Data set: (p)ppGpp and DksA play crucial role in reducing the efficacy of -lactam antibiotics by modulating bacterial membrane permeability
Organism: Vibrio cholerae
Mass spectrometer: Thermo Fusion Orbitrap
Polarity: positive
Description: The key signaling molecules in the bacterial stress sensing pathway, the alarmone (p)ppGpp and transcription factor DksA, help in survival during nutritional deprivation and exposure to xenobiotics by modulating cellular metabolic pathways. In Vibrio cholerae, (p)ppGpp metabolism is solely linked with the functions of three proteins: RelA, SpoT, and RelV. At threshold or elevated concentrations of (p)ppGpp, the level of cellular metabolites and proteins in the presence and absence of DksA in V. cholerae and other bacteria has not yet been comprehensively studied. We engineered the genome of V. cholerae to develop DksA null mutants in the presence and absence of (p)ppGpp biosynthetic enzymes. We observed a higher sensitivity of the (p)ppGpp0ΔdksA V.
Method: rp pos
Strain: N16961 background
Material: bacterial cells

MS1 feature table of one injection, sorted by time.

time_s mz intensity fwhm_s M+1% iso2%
363 151.0754 8.3e3 60 - -
363 171.0652 4.7e3 20 - -
363 102.0093 4.6e3 11 - -
363 81.0171 4.4e3 14 - -
364 388.8358 2.8e4 9 57 -
364 230.1387 6.8e3 7 - -
364 316.1333 5.2e3 21 - -
364 175.1113 3.8e3 16 - -
366 305.1571 4.3e4 7 - -
366 283.1752 3.6e4 7 - -
366 300.2014 3.4e4 7 - -
366 120.9809 1.8e4 243 - -
366 404.1268 1.1e4 151 - -
366 374.2286 8.8e3 7 - -
366 280.9936 8.3e3 37 - -
366 164.9799 7.3e3 80 - -
366 394.3471 5.7e3 67 - -
366 217.1435 4.0e3 30 - -
368 165.0910 1.7e4 14 - -
368 401.2191 1.4e4 7 - -
368 129.0544 7.1e3 20 - -
368 117.1023 7.1e3 41 - -
368 226.1591 6.3e3 64 - -
368 133.9604 5.2e3 37 - -
370 261.1445 2.0e4 12 - -
370 243.1340 1.3e4 9 - -
370 173.0288 1.0e4 183 - -
370 156.1464 7.7e3 139 - -
370 208.1777 6.6e3 181 - -
370 110.1046 6.1e3 43 - -
371 149.9974 1.5e4 220 - -
371 352.1504 7.5e3 7 - -
371 203.1278 6.7e3 154 - -
371 206.0668 5.1e3 14 - -
373 115.0389 6.8e3 32 - -
373 175.9852 6.6e3 73 - -
373 112.0758 6.3e3 71 - -
373 141.0659 6.1e3 43 - -
373 143.9969 5.7e3 170 - -
373 158.1257 5.0e3 14 - -
375 153.0339 3.0e4 263 - -
375 215.0890 1.5e4 11 - -
375 155.0703 7.9e3 273 - -
375 213.1486 7.6e3 151 - -
375 146.0812 7.4e3 128 - -
375 172.1413 6.3e3 83 - -
375 299.0794 5.5e3 35 - -
377 373.0378 3.4e4 9 - -
377 198.9849 3.0e4 231 - -
377 368.0825 2.1e4 9 - -
377 346.2338 1.7e4 5 - -
377 278.1840 1.1e4 9 - -
377 435.2456 8.8e3 14 - -
377 280.0968 6.7e3 46 - -
377 136.1050 6.1e3 21 - -
377 273.2061 5.8e3 34 - -
377 211.1329 5.7e3 69 - -
377 241.9540 5.4e3 41 - -
377 257.1360 5.0e3 28 - -
379 417.2343 1.1e4 18 - -
380 183.1016 1.2e4 41 - -
380 129.0545 6.1e3 12 - -
380 203.0591 5.4e3 28 - -
380 331.2844 4.8e3 20 - -
380 166.0863 4.2e3 12 - -
382 417.5494 3.9e4 7 - -
382 429.2345 3.2e4 12 - -
382 221.1900 1.7e4 179 - -
382 299.1264 6.2e3 50 - -
382 307.1123 5.4e3 9 - -
382 159.1129 5.3e3 18 - -
384 245.1860 4.7e4 7 - -
384 148.9758 3.3e4 37 - -
384 195.0877 2.7e4 539 - -
384 389.2396 1.7e4 7 - -
384 271.1709 1.4e4 9 - -
384 241.2050 8.1e3 114 - -
384 227.1642 6.5e3 62 - -
384 139.0503 5.6e3 60 - -
384 165.1638 5.5e3 28 - -
384 164.1363 4.9e3 41 - -
386 365.2291 1.8e4 7 - -
386 225.1851 6.7e3 94 - -
386 521.1363 5.1e3 12 - -
387 165.1387 4.9e3 30 - -
387 299.2945 4.3e3 18 - -
389 82.9450 4.8e3 21 - -
389 302.1444 4.4e3 23 - -
389 243.2318 4.3e3 9 - -
389 235.1904 4.0e3 14 - -
391 665.3176 2.8e4 11 - -
391 519.1389 1.9e4 287 - -
391 273.0945 1.9e4 7 - -
391 169.0859 1.7e4 30 - -
391 135.0233 1.1e4 245 - -
391 173.0787 6.3e3 110 - -
391 265.2163 5.5e3 12 - -
391 102.0093 5.3e3 12 - -
393 237.0793 3.8e4 339 - -
393 674.3720 3.2e4 5 - -
393 185.1536 2.8e4 541 - -
393 319.2844 1.6e4 452 - -
393 191.0679 1.0e4 18 - -
393 316.1333 5.8e3 9 - -
393 137.0595 5.7e3 34 - -
393 284.9285 4.5e3 20 - -
395 349.1834 4.5e4 7 - -
395 327.2014 3.4e4 7 - -
395 209.1900 1.0e4 465 - -
395 134.0380 6.1e3 43 - -
396 452.5645 3.5e4 5 - -
396 360.2131 3.1e4 7 - -
396 372.1866 1.5e4 7 - -
396 377.1420 1.5e4 7 - -
396 392.1848 7.4e3 20 - -
396 139.1392 4.1e3 18 - -
398 181.0287 2.6e4 257 - -
400 334.1762 3.6e4 9 - -
400 263.1390 5.8e3 23 - -
400 387.0964 5.3e3 12 - -
400 172.9770 4.8e3 16 - -
400 175.0965 4.2e3 18 - -
402 143.0703 2.2e4 50 - -
402 479.2170 1.4e4 7 - -
402 138.0550 8.5e3 39 - -
402 150.0059 8.4e3 199 - -
402 108.0809 6.9e3 110 - -
402 158.0812 6.0e3 30 - -
402 227.1642 5.6e3 67 - -
402 171.0640 5.4e3 14 - -
402 179.1057 5.3e3 25 - -
402 227.2370 5.2e3 21 - -
402 224.0670 4.9e3 30 - -
403 332.2180 4.6e4 9 - -
403 165.0906 1.3e4 11 - -
403 116.1071 8.5e3 192 - -
403 152.0165 7.1e3 21 - -
403 128.1071 6.5e3 101 - -
403 149.0961 5.8e3 59 - -
403 129.0659 5.5e3 69 - -
403 125.1325 5.4e3 50 - -
403 146.9740 4.6e3 25 - -
405 148.9757 2.8e4 7 - -
405 241.2162 2.6e4 583 - -
405 450.5558 2.2e4 5 - -
405 205.0859 1.6e4 403 - -
405 141.0910 1.5e4 37 - -
405 183.1015 1.2e4 28 - -
405 197.1172 5.9e3 23 - -
405 133.9590 5.7e3 32 - -
405 158.1257 5.3e3 27 - -
405 122.0894 4.2e3 11 - -
407 328.2231 4.0e4 9 - -
407 615.3098 3.3e4 7 - -
407 477.1463 3.2e4 295 - -
407 364.1867 1.6e4 7 - -
407 165.0523 1.0e4 23 - -
407 191.1430 6.1e3 28 - -
407 153.0069 6.0e3 25 - -
407 273.2061 5.8e3 27 - -
407 239.0762 5.2e3 46 - -
407 216.1287 4.3e3 7 - -
409 745.3860 2.5e4 5 - -
409 288.1918 1.1e4 20 - -
409 79.0544 7.6e3 192 - -
409 181.0406 6.5e3 11 - -
409 143.0816 6.1e3 27 - -
409 248.9674 5.5e3 23 - -
409 226.0975 4.6e3 12 - -
409 278.1834 4.6e3 18 - -
409 356.0695 4.5e3 11 - -
410 148.9757 3.1e4 7 - -
410 403.2552 3.1e4 7 - -
410 171.0993 1.5e4 14 - -
410 213.1486 7.7e3 66 - -
410 151.0752 7.1e3 11 - -
410 201.1122 6.3e3 55 - -
410 299.0794 5.5e3 18 - -
410 136.1050 5.5e3 16 - -
410 307.1122 4.6e3 25 - -
410 209.0784 4.5e3 16 - -
412 165.0910 1.5e4 25 - -
412 302.2075 1.4e4 11 - -
412 255.1955 7.3e3 57 - -
412 203.1066 4.3e3 18 - -
414 225.1823 1.1e4 264 - -
414 234.9462 5.5e3 46 - -
414 127.9794 5.1e3 23 - -
416 125.0598 2.2e4 149 - -
416 181.0020 7.9e3 220 - -
416 257.2112 5.7e3 122 - -
416 159.1128 4.6e3 28 - -
418 135.0441 2.1e4 18 - -
418 288.2251 9.3e3 348 - -
418 195.0628 9.2e3 11 - -
418 235.1904 5.7e3 16 - -
418 95.0605 5.6e3 27 - -
418 104.0707 5.1e3 11 - -
418 225.1474 4.4e3 16 - -
419 518.2813 2.9e4 12 - -
419 173.0809 9.8e3 30 - -
419 306.2428 4.6e3 16 - -
421 360.1953 9.3e3 12 - -
421 226.1590 6.8e3 59 - -
421 237.1846 5.9e3 28 - -
423 473.2971 8.9e3 20 - -
423 119.0856 7.1e3 21 - -
423 469.0991 5.9e3 39 - -
423 207.0992 5.5e3 11 - -
423 153.0536 5.3e3 18 - -
425 394.1975 9.4e3 9 - -
425 159.1016 8.3e3 467 - -
425 105.0398 6.4e3 64 - -
425 152.0165 5.8e3 48 - -
425 302.1445 5.7e3 46 - -
425 198.0373 5.2e3 14 - -
425 392.2879 4.8e3 16 - -
425 110.1046 4.4e3 11 - -
426 501.2526 3.2e4 5 91 -
426 185.0808 1.8e4 44 - -
426 129.0546 7.1e3 73 - -
426 285.2789 5.3e3 28 - -
428 340.2596 3.8e4 5 - -
428 127.0754 3.6e4 51 - -
428 148.9758 3.0e4 25 - -
428 362.2415 2.9e4 5 - -
428 169.1223 1.9e4 231 - -
428 172.1413 6.0e3 67 - -
428 165.1387 5.5e3 14 - -
430 171.1015 1.6e4 34 - -
430 209.1148 1.5e4 14 - -
430 342.2388 1.4e4 11 - -
430 201.1485 1.3e4 325 - -
430 167.0681 9.4e3 103 - -
430 417.2345 9.0e3 9 - -
430 145.0860 7.3e3 35 - -
430 161.0961 4.9e3 18 - -
432 313.2738 6.4e3 176 - -
432 164.9798 5.3e3 20 - -
432 153.0067 4.2e3 14 - -
434 236.6784 4.2e4 5 - -
434 217.1798 3.2e4 542 - -
434 421.3223 8.2e3 298 - -
434 212.0530 7.4e3 73 - -
434 267.2320 4.7e3 25 - -
435 437.2359 4.5e4 7 - -
435 415.2540 3.2e4 12 - -
435 235.0941 1.4e4 11 - -
435 163.1118 5.7e3 28 - -
435 171.0628 5.1e3 16 - -
435 199.0965 4.5e3 14 - -
437 165.0909 1.2e4 18 - -
437 478.1462 1.1e4 240 - -
439 279.1704 3.6e4 7 - -
439 380.1817 2.7e4 9 - -
439 244.0945 1.8e4 25 - -
439 159.9822 5.3e3 21 - -
439 103.0060 4.6e3 14 - -
441 528.3029 3.1e4 7 - -
441 129.0911 2.2e4 484 - -
441 185.0808 1.4e4 25 - -
441 413.2760 1.0e4 12 - -
441 190.0863 9.2e3 32 - -
441 164.9801 5.1e3 18 - -
442 215.1431 1.2e4 14 - -
442 593.1578 1.0e4 509 - -
442 271.1693 9.6e3 12 - -
442 516.3024 6.7e3 12 - -
442 299.1264 6.5e3 96 - -
442 313.2141 4.7e3 9 - -
442 134.0380 4.5e3 11 - -
444 141.0910 1.8e4 41 - -
444 359.2290 9.8e3 20 - -
444 247.0941 7.6e3 9 - -
444 298.0821 6.1e3 23 - -
444 273.2061 5.3e3 14 - -
444 137.0296 4.5e3 14 - -
446 183.1016 1.6e4 27 - -
446 196.2060 1.4e4 7 - -
446 629.6487 1.3e4 14 - -
446 225.1850 5.9e3 16 - -
446 158.9631 4.3e3 16 - -
448 513.6532 3.0e4 7 - -
448 385.2411 3.0e4 7 - -
448 430.6031 2.2e4 9 - -
448 677.3668 1.4e4 7 - -
448 173.0795 8.6e3 46 - -
448 279.1203 7.8e3 20 - -
450 148.9758 2.7e4 20 - -
450 217.0471 2.0e4 9 - -
450 182.0812 1.8e4 9 - -
450 334.7264 1.4e4 9 - -
450 136.0757 9.9e3 48 - -
450 181.0859 6.4e3 41 - -
450 141.0659 4.6e3 12 - -
451 69.0700 2.1e4 353 - -
451 213.0734 1.7e4 18 - -
451 203.1067 5.2e3 12 - -
451 306.2428 4.9e3 25 - -
453 159.0652 4.5e4 9 - -
453 453.7339 1.9e4 5 - -
453 445.2659 1.5e4 12 - -
453 205.0859 1.4e4 25 - -
453 191.0679 1.4e4 11 - -
453 479.1434 8.0e3 199 - -
453 393.2977 5.5e3 87 - -
453 153.0068 5.4e3 11 - -
453 112.0758 5.1e3 27 - -
453 594.1577 4.9e3 21 - -
455 586.6502 3.5e4 5 85 -
455 671.3765 2.5e4 5 - -
455 572.3292 2.4e4 7 - -
455 401.2760 6.7e3 9 - -
455 105.0398 6.6e3 25 - -
457 342.2388 4.5e4 9 - -
457 425.2760 2.8e4 9 - -
457 169.0859 1.4e4 76 - -
457 91.0391 1.1e4 254 - -
457 394.3470 7.1e3 124 - -
457 95.0605 5.0e3 30 - -
458 525.2882 4.2e4 7 - -
458 503.3063 3.4e4 5 - -
458 153.0910 2.4e4 39 - -
458 193.0835 2.0e4 7 - -
458 165.0906 1.0e4 18 - -
458 257.1379 9.8e3 34 - -
458 175.9852 5.4e3 12 - -
458 146.0812 4.9e3 7 - -
458 305.2518 4.8e3 11 - -
458 103.0060 4.4e3 12 - -
460 262.0744 4.1e4 7 - -
460 231.1704 2.7e4 7 - -
460 624.8337 1.3e4 11 - -
460 70.9806 6.6e3 117 - -
460 216.1288 5.3e3 11 - -
462 373.2265 3.3e4 5 - -
462 284.0563 2.2e4 7 - -
462 164.1363 7.3e3 25 - -
462 134.0380 5.3e3 11 - -
464 148.9757 2.6e4 7 - -
464 140.0319 1.5e4 211 - -
464 345.2577 1.0e4 12 - -
464 469.0992 5.3e3 48 - -
464 221.0784 5.1e3 16 - -
465 183.0628 4.7e4 9 - -
465 442.2783 3.3e4 7 80 -
465 197.0785 3.0e4 9 - -
465 615.3158 2.0e4 5 - -
465 165.0908 1.3e4 76 - -
465 157.0859 1.2e4 403 - -
465 203.1278 1.1e4 28 - -
465 199.0965 6.9e3 21 - -
465 117.1023 6.3e3 20 - -
465 137.0295 6.1e3 36 - -
467 394.1974 2.4e4 20 - -
467 74.0602 1.9e4 436 - -
467 427.2918 1.3e4 9 - -
467 185.0806 1.1e4 21 - -
467 237.1823 1.1e4 133 - -
467 205.0119 1.1e4 199 - -
467 128.1071 8.3e3 44 - -
467 172.9785 6.1e3 18 - -
467 143.1431 5.6e3 14 - -
469 374.2286 2.7e4 9 - -
469 171.1015 1.2e4 28 - -
469 530.3184 9.3e3 7 - -
469 281.2476 6.3e3 21 - -
469 142.0863 4.5e3 16 - -
471 177.1122 4.1e4 11 - -
471 131.1067 2.4e4 9 - -
471 87.0442 2.1e4 46 - -
471 141.0910 1.8e4 21 - -
471 218.0280 1.2e4 18 - -
471 161.0961 6.1e3 23 - -
471 225.1475 5.5e3 41 - -
471 105.0731 5.0e3 16 - -
473 344.2545 4.7e4 9 - -
473 520.1393 7.8e3 257 - -
474 197.0178 4.5e4 18 - -
474 193.0835 2.9e4 9 - -
474 376.2230 1.7e4 11 - -
474 195.0629 1.2e4 18 - -
474 118.0686 1.0e4 144 - -
474 122.0093 8.2e3 23 - -
474 256.0792 8.1e3 183 - -
474 137.0596 7.9e3 21 - -
474 116.0165 5.9e3 149 - -
476 378.2388 3.4e4 9 - -
476 148.9757 2.4e4 14 - -
476 207.0991 2.1e4 9 - -
476 575.3190 2.0e4 5 - -
476 146.0812 7.2e3 9 - -
476 374.0980 6.5e3 32 - -
478 247.0941 3.1e4 9 - -
478 141.0909 2.3e4 7 - -
478 225.1122 1.8e4 11 - -
478 271.1177 1.4e4 9 - -
478 185.1172 1.2e4 73 - -
478 317.2436 9.7e3 12 - -
478 405.1246 6.1e3 27 - -
